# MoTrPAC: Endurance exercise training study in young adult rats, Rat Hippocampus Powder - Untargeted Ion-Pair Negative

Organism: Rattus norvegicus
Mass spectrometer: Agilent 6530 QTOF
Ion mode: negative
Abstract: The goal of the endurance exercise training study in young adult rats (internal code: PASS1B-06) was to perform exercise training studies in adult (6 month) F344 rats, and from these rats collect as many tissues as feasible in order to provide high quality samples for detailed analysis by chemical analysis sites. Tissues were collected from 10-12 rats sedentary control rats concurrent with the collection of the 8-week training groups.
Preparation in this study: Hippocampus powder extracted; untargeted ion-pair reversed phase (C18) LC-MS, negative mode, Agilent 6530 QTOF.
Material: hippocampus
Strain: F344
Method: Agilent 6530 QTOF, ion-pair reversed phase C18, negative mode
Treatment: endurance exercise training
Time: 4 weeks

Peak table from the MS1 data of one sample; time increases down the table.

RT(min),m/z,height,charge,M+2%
6.05,611.145,1.7e3,-,-
6.07,434.864,2.4e3,-,-
6.07,548.807,1.1e3,-,-
6.09,630.818,4.8e3,-,-
6.09,135.895,1.7e3,-,-
6.09,962.697,1.4e3,-,-
6.10,124.991,3.1e3,-,-
6.10,750.775,2.4e3,-,-
6.10,652.800,1.5e3,-,-
6.10,766.744,1.5e3,-,-
6.10,553.139,1.3e3,-,-
6.12,864.720,2.3e3,-,-
6.14,136.892,4.8e3,-,-
6.17,956.975,3.8e3,-,-
6.17,694.893,3.3e3,-,-
6.17,596.917,2.3e3,-,-
6.17,906.812,1.3e3,-,-
6.17,928.800,1.2e3,-,-
6.17,912.830,1.1e3,-,-
6.19,808.838,1.5e3,-,-
6.19,792.869,1.3e3,-,-
6.19,688.877,1.3e3,-,-
6.20,574.935,3.4e3,-,-
6.20,476.959,2.7e3,-,-
6.20,970.887,1.6e3,-,-
6.20,716.874,1.4e3,-,-
6.20,378.982,1.2e3,-,-
6.22,736.987,4.6e3,-,-
6.22,758.969,4.2e3,1,-
6.22,541.034,4.1e3,-,-
6.22,856.947,3.8e3,1,14
6.22,899.040,3.2e3,1,-
6.22,356.999,2.4e3,-,-
6.22,850.930,2.3e3,-,-
6.22,814.853,2.1e3,-,-
6.22,976.904,1.9e3,-,-
6.22,1132.941,1.7e3,-,-
6.22,872.912,1.4e3,-,-
6.22,958.973,1.3e3,-,-
6.24,1018.998,2.8e3,1,-
6.24,1083.074,2.6e3,1,-
6.24,752.951,1.9e3,-,-
6.24,1138.958,1.8e3,-,-
6.24,878.930,1.8e3,-,-
6.24,1040.980,1.2e3,-,-
6.24,1175.034,1.1e3,-,-
6.24,936.989,1.1e3,-,-
6.25,921.022,4.2e3,1,-
6.25,1181.051,2.4e3,1,-
6.25,525.072,2.1e3,-,-
6.25,1012.983,2.0e3,1,-
6.25,823.045,1.2e3,-,-
6.25,817.032,1.1e3,-,-
6.25,132.900,1.1e3,-,-
6.27,153.869,1.6e3,-,-
6.27,915.006,1.3e3,1,-
6.27,155.866,1.2e3,-,-
6.27,654.980,1.1e3,-,-
6.34,195.810,1.4e3,-,-
6.34,199.805,1.1e3,-,-
6.35,660.992,1.8e3,-,-
6.35,197.808,1.4e3,-,-
6.35,358.948,1.3e3,-,-
6.35,774.937,1.2e3,-,-
6.35,780.949,1.1e3,-,-
6.40,378.981,1.6e3,-,-
6.40,243.966,1.2e3,-,-
6.45,243.969,1.6e3,-,-
6.47,489.040,1.4e3,-,-
6.49,489.042,1.6e3,-,-
6.52,1011.030,2.8e3,-,-
6.57,419.049,3.1e3,1,-
6.57,425.066,2.2e3,-,-
6.57,406.318,1.9e3,-,-
6.57,531.061,1.7e3,-,-
6.57,579.073,1.3e3,-,-
6.59,549.062,1.9e3,-,-
6.59,389.038,1.5e3,-,-
6.59,307.034,1.2e3,-,-
6.60,501.051,1.1e3,-,-
6.62,203.083,1.5e3,-,-
6.62,130.944,1.4e3,-,-
6.62,201.038,1.4e3,-,-
6.62,483.049,1.3e3,-,-
6.64,116.929,2.1e3,-,-
6.64,371.036,1.3e3,-,-
6.65,319.044,1.2e3,-,-
6.65,1033.986,1.2e3,-,-
6.67,471.000,1.8e3,-,-
6.67,583.008,1.5e3,-,-
6.67,135.030,1.4e3,-,-
6.67,550.997,1.2e3,-,-
6.69,259.023,4.0e3,-,-
6.69,453.018,3.0e3,-,-
6.69,713.048,2.8e3,-,-
6.69,461.046,2.0e3,-,-
6.69,744.988,1.9e3,-,-
6.69,938.984,1.5e3,-,-
6.69,1120.961,1.4e3,-,-
6.69,1126.966,1.2e3,-,-
